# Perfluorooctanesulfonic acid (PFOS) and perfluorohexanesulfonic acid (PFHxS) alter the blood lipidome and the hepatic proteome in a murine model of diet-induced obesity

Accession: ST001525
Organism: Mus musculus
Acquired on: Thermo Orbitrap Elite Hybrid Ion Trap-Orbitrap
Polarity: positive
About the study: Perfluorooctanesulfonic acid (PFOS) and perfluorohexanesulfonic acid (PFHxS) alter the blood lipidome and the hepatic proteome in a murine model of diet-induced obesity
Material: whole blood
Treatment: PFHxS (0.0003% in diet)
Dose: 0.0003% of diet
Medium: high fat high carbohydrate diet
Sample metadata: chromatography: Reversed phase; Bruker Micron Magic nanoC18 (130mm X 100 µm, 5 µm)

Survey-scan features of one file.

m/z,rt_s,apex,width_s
728.161,94,3.8e5,68
1096.257,94,3.2e5,69
635.129,97,6.4e6,16
595.138,97,1.3e6,86
859.183,97,1.0e6,35
653.125,97,6.6e5,89
852.229,97,4.9e5,22
913.251,97,3.4e5,65
929.225,100,1.1e8,47
781.187,100,4.0e7,40
776.232,100,1.6e7,37
837.195,100,3.3e6,74
1299.318,100,8.7e5,92
987.211,103,1.9e6,86
541.121,103,9.0e5,42
869.221,103,6.6e5,68
841.192,103,4.9e5,68
1158.276,103,2.5e5,78
924.270,107,7.9e7,33
633.150,107,1.9e7,58
1151.280,107,9.2e6,79
707.169,107,8.4e6,99
1077.261,107,6.2e6,89
906.259,107,3.3e6,54
1225.299,107,2.8e6,85
943.239,107,2.5e6,48
501.125,107,2.5e6,49
575.126,107,2.3e6,39
914.194,107,1.9e6,92
795.203,107,1.3e6,42
985.233,107,1.3e6,68
986.233,107,1.3e6,51
647.165,107,1.0e6,54
990.211,107,9.5e5,86
916.191,107,8.7e5,89
1059.251,107,8.1e5,82
1061.227,107,6.9e5,49
649.144,107,6.5e5,39
648.380,107,6.2e5,59
721.184,107,5.9e5,58
839.174,107,5.7e5,30
692.406,107,5.0e5,56
1137.250,107,4.8e5,60
989.190,107,4.2e5,76
952.207,107,3.7e5,16
785.146,107,3.7e5,36
691.137,107,3.6e5,92
1065.207,107,3.4e5,88
966.291,107,3.3e5,25
1063.206,107,3.2e5,77
1166.297,107,3.2e5,61
832.583,107,3.1e5,58
1010.237,107,3.0e5,19
471.061,107,2.8e5,58
705.190,107,2.3e5,18
832.240,109,1.3e7,42
1146.325,109,9.1e6,42
1001.286,109,8.3e6,36
850.251,109,8.0e6,54
628.194,109,5.8e6,39
1072.306,109,5.6e6,42
980.277,109,3.7e6,30
982.255,109,2.6e6,42
908.239,109,2.5e6,42
1054.295,109,1.7e6,39
782.568,109,1.2e6,89
1013.304,109,1.0e6,42
1301.317,109,9.9e5,92
684.203,109,9.1e5,48
1057.272,109,8.2e5,29
780.551,109,7.5e5,40
1056.270,109,7.2e5,32
865.267,109,6.2e5,32
1130.293,109,5.6e5,46
756.552,109,5.5e5,92
716.229,109,5.3e5,35
1160.340,109,4.5e5,46
1136.249,109,4.0e5,76
951.205,109,3.8e5,16
736.432,109,3.5e5,55
1135.248,109,3.2e5,78
793.245,109,3.1e5,24
1087.322,109,3.0e5,21
686.183,109,2.6e5,39
1086.322,109,2.5e5,21
698.664,109,2.5e5,21
938.284,112,3.4e6,36
1220.343,112,3.2e6,42
1294.362,112,1.1e6,36
1012.303,112,9.6e5,48
661.654,112,4.5e5,15
743.957,112,4.2e5,14
699.931,112,3.8e5,14
848.271,112,3.6e5,18
721.943,112,3.4e5,12
487.093,112,3.1e5,16
736.173,112,3.0e5,21
998.288,115,1.9e7,36
760.201,115,1.8e6,48
426.108,115,1.6e6,68
790.247,115,1.5e6,32
733.695,115,3.8e5,21
785.588,115,3.3e5,106
543.100,115,3.1e5,65
808.585,115,3.0e5,102
608.386,115,3.0e5,37
610.184,119,2.1e8,42
702.213,119,4.4e6,39
536.165,119,2.9e6,49
630.191,119,1.4e6,46
494.173,119,1.3e6,46
642.210,119,8.7e5,39
864.266,119,7.6e5,42
604.354,119,5.5e5,62
477.146,119,4.9e5,39
395.062,119,4.5e5,21
560.327,119,4.3e5,53
834.219,119,4.1e5,45
912.236,119,4.1e5,42
625.246,119,3.7e5,53
513.144,119,3.4e5,28
402.982,119,2.9e5,14
499.128,121,1.4e7,49
568.191,121,1.9e6,37
709.148,121,1.2e6,39
529.139,121,1.2e6,17
553.390,121,6.3e5,55
502.125,121,5.7e5,53
563.133,121,5.4e5,18
374.097,121,5.4e5,109
545.116,121,3.8e5,18
387.193,121,3.3e5,33
516.301,121,2.4e5,53
613.340,121,2.2e5,25
573.147,124,3.8e6,46
539.210,124,7.6e5,49
465.110,124,5.3e5,9
439.125,124,4.6e5,46
564.359,124,4.0e5,62
492.052,124,2.8e5,22
481.262,124,2.8e5,18
515.123,124,2.7e5,31
473.099,127,6.9e6,16
510.108,127,5.3e6,16
584.127,127,5.1e6,16
621.136,127,2.6e6,16
547.618,127,2.4e6,16
547.118,127,2.2e6,16
658.145,127,1.4e6,16
464.094,127,7.2e5,13
545.079,127,6.4e5,46
436.590,127,5.2e5,13
797.152,127,4.8e5,16
660.144,127,4.8e5,13
991.188,127,4.4e5,82
502.093,127,4.1e5,13
480.107,127,3.8e5,13
587.124,127,3.6e5,13
668.189,127,3.4e5,18
501.603,127,3.3e5,13
695.155,127,3.1e5,13
437.588,127,2.8e5,16
513.106,127,2.4e5,13
501.078,130,1.5e6,23
399.080,130,7.8e5,16
723.133,130,7.5e5,16
649.115,130,7.5e5,16
362.070,130,5.8e5,16
619.097,130,4.4e5,21
465.083,130,4.3e5,16
411.027,130,3.0e5,20
478.329,130,2.9e5,16
559.131,133,1.3e8,32
554.176,133,1.7e7,28
563.124,133,2.9e6,29
537.150,133,2.6e6,28
621.101,133,1.8e6,20
427.059,133,7.1e5,24
547.084,133,4.3e5,20
579.089,133,3.5e5,14
544.106,133,3.2e5,14
373.104,133,2.7e5,39
556.124,133,2.7e5,14
587.327,133,2.7e5,17
438.932,133,2.0e5,14
575.096,137,8.6e6,24
470.994,137,4.4e5,17
353.040,137,4.3e5,21
689.088,137,2.4e5,11
410.178,144,6.8e4,15
499.275,144,6.8e4,15
593.069,144,6.0e4,11
351.091,147,7.1e4,15
378.266,147,4.1e4,16
503.306,147,3.1e4,12
415.254,147,2.9e4,16
369.352,152,2.3e5,16
365.105,164,1.9e5,37
393.083,169,6.4e4,26
393.297,169,5.6e4,17
